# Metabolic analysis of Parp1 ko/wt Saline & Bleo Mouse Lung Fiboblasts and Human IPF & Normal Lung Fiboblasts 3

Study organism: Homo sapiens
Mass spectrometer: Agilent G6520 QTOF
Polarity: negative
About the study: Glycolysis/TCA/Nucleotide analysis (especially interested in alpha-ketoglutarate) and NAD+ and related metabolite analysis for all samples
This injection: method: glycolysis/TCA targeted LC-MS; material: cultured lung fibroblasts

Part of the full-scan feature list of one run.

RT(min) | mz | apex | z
32.46 | 173.955 | 6.9e2 | -
32.46 | 982.389 | 6.0e2 | -
32.46 | 686.603 | 5.9e2 | -
32.48 | 725.505 | 9.2e2 | -
32.48 | 325.015 | 7.4e2 | -
32.48 | 199.167 | 6.5e2 | -
32.50 | 312.909 | 5.9e2 | -
32.50 | 116.073 | 5.9e2 | -
32.56 | 728.999 | 1.3e3 | -
32.56 | 293.178 | 1.0e3 | -
32.56 | 698.621 | 9.8e2 | -
32.56 | 195.034 | 7.0e2 | -
32.58 | 345.088 | 8.9e2 | -
32.58 | 171.101 | 8.4e2 | -
32.61 | 176.988 | 9.9e2 | -
32.61 | 435.082 | 8.4e2 | -
32.61 | 279.232 | 6.0e2 | -
32.63 | 136.934 | 7.3e2 | -
32.63 | 969.008 | 6.1e2 | -
32.63 | 686.609 | 5.9e2 | -
32.65 | 199.170 | 8.3e2 | -
32.68 | 174.990 | 7.2e2 | -
32.68 | 249.975 | 6.4e2 | -
32.70 | 725.517 | 6.9e2 | -
32.73 | 113.020 | 7.7e2 | -
32.73 | 330.918 | 7.5e2 | -
32.73 | 269.242 | 7.1e2 | -
32.73 | 325.184 | 6.6e2 | -
32.73 | 345.084 | 6.5e2 | -
32.75 | 724.486 | 8.6e2 | -
32.75 | 435.085 | 8.5e2 | -
32.75 | 183.003 | 6.7e2 | -
32.76 | 271.157 | 6.1e2 | -
32.76 | 250.038 | 5.8e2 | -
32.78 | 303.232 | 8.3e2 | -
32.78 | 223.020 | 6.8e2 | -
32.78 | 150.937 | 6.6e2 | -
32.80 | 121.031 | 1.3e3 | -
32.80 | 142.022 | 6.8e2 | -
32.80 | 757.983 | 6.6e2 | -
32.80 | 968.997 | 6.6e2 | -
32.80 | 481.961 | 6.5e2 | -
32.80 | 262.065 | 6.2e2 | -
32.81 | 258.917 | 1.3e3 | -
32.81 | 174.956 | 6.7e2 | -
32.83 | 234.005 | 6.1e2 | -
32.85 | 279.229 | 6.4e2 | -
32.86 | 253.216 | 1.3e3 | -
32.86 | 693.974 | 8.7e2 | -
32.86 | 417.076 | 6.5e2 | -
32.88 | 227.201 | 1.6e3 | -
32.88 | 969.005 | 6.5e2 | -
32.90 | 121.035 | 8.6e2 | -
32.90 | 269.247 | 7.4e2 | -
32.91 | 724.977 | 6.6e2 | -
32.91 | 142.019 | 5.9e2 | -
32.91 | 345.006 | 5.8e2 | -
32.95 | 330.916 | 8.2e2 | -
32.95 | 173.957 | 6.5e2 | -
32.96 | 225.078 | 6.8e2 | -
32.96 | 242.175 | 6.4e2 | -
32.98 | 311.165 | 9.7e2 | -
32.98 | 130.086 | 7.7e2 | -
32.98 | 828.987 | 7.3e2 | -
32.98 | 685.607 | 6.9e2 | -
32.98 | 262.061 | 6.9e2 | -
33.00 | 208.070 | 1.2e3 | -
33.00 | 177.043 | 7.7e2 | -
33.00 | 723.976 | 7.6e2 | -
33.00 | 92.927 | 7.5e2 | -
33.01 | 174.988 | 8.0e2 | -
33.01 | 357.930 | 6.8e2 | -
33.03 | 1034.989 | 1.0e3 | -
33.03 | 345.087 | 8.5e2 | -
33.05 | 387.018 | 8.0e2 | -
33.05 | 116.929 | 6.4e2 | -
33.06 | 725.510 | 5.8e2 | -
33.08 | 235.180 | 1.1e3 | -
33.08 | 150.933 | 8.6e2 | -
33.08 | 299.000 | 8.1e2 | -
33.08 | 339.029 | 7.2e2 | -
33.08 | 152.937 | 6.2e2 | -
33.11 | 249.977 | 7.4e2 | -
33.11 | 250.037 | 6.8e2 | -
33.11 | 312.906 | 6.2e2 | -
33.13 | 181.001 | 6.5e2 | -
33.13 | 142.019 | 6.1e2 | -
33.13 | 262.058 | 6.0e2 | -
33.16 | 174.955 | 7.2e2 | -
33.16 | 136.934 | 6.8e2 | -
33.16 | 325.017 | 6.5e2 | -
33.18 | 481.961 | 6.5e2 | -
33.20 | 257.929 | 6.5e2 | -
33.21 | 286.911 | 8.9e2 | -
33.21 | 269.247 | 7.9e2 | -
33.21 | 303.231 | 7.6e2 | -
33.21 | 725.504 | 6.8e2 | -
33.21 | 316.061 | 6.6e2 | -
33.21 | 700.621 | 6.1e2 | -
33.23 | 174.986 | 7.1e2 | -
